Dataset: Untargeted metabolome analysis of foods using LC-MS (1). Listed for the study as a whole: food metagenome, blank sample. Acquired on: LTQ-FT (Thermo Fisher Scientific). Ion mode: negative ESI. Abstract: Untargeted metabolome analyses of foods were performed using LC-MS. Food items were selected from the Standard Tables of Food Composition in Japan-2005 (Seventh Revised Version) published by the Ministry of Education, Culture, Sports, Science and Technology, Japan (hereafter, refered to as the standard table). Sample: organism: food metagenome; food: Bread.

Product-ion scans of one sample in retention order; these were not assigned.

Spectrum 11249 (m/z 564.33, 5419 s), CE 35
{504.52 : 153; 505.39 : 557; 506.35 : 999}

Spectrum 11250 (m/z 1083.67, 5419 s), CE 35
{983.24 : 999; 994.52 : 866; 1020.98 : 421}

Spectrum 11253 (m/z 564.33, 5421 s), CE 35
{504.33 : 999}

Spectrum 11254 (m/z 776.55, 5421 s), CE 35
{688.60 : 37; 716.43 : 999}

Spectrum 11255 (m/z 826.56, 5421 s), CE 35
{766.44 : 999}

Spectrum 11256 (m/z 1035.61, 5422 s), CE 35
{329.51 : 457; 343.30 : 340; 687.81 : 305; 688.52 : 521; 711.58 : 288; 714.54 : 175; 755.63 : 999; 913.16 : 697; 914.84 : 203; 995.77 : 428}

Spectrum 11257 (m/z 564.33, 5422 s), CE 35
{504.33 : 142; 505.31 : 785; 506.36 : 999}

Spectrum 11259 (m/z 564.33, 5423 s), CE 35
{504.33 : 999}

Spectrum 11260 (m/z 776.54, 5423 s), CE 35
{716.45 : 999}

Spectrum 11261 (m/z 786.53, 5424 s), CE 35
{279.41 : 38; 281.32 : 27; 283.20 : 73; 284.19 : 26; 415.27 : 45; 417.35 : 51; 419.30 : 167; 420.29 : 67; 437.35 : 41; 699.47 : 999; 700.38 : 759}

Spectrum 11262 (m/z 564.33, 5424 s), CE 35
{504.56 : 200; 505.39 : 999; 506.33 : 670}

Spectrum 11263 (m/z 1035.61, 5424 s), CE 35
{674.39 : 999; 690.08 : 784; 906.58 : 479; 990.88 : 426}

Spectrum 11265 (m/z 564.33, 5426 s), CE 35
{504.36 : 999}

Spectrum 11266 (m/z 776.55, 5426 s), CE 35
{688.44 : 29; 716.45 : 999}

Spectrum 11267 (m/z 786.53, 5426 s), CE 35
{279.28 : 26; 281.24 : 32; 283.35 : 82; 284.43 : 22; 415.32 : 37; 416.43 : 21; 417.32 : 54; 418.28 : 33; 419.32 : 179; 420.40 : 62; 437.33 : 49; 699.44 : 999; 700.45 : 747}

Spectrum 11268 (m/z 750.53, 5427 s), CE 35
{227.27 : 20; 690.55 : 136; 691.55 : 999}

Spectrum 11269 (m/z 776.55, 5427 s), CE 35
{254.15 : 25; 716.63 : 259; 717.52 : 999}

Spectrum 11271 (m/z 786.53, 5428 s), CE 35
{279.32 : 28; 281.33 : 22; 283.35 : 61; 415.30 : 43; 417.30 : 46; 419.36 : 161; 420.48 : 28; 437.42 : 44; 699.47 : 999; 700.44 : 371}

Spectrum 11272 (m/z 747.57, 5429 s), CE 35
{687.56 : 999}

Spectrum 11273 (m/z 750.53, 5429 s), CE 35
{690.95 : 724; 691.58 : 999; 733.62 : 21}

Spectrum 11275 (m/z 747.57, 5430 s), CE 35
{454.19 : 69; 661.57 : 37; 688.54 : 999}

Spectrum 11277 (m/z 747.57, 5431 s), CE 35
{687.66 : 999}

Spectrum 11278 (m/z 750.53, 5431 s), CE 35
{690.65 : 151; 691.58 : 999}

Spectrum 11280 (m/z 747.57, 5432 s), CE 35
{454.13 : 43; 661.45 : 44; 687.94 : 140; 688.65 : 999}

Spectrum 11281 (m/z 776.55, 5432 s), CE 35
{687.59 : 25; 716.43 : 394; 717.55 : 999}

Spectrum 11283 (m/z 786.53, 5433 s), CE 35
{279.35 : 26; 281.29 : 24; 283.34 : 61; 415.27 : 30; 417.27 : 51; 419.29 : 156; 437.34 : 35; 699.42 : 999}

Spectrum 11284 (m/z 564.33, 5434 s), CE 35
{504.35 : 999; 505.35 : 49}

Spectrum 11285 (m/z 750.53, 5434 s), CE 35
{689.81 : 486; 690.49 : 999}

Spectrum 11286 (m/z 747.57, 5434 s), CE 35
{687.59 : 999}

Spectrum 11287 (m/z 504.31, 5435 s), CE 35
{224.11 : 28; 279.25 : 999}
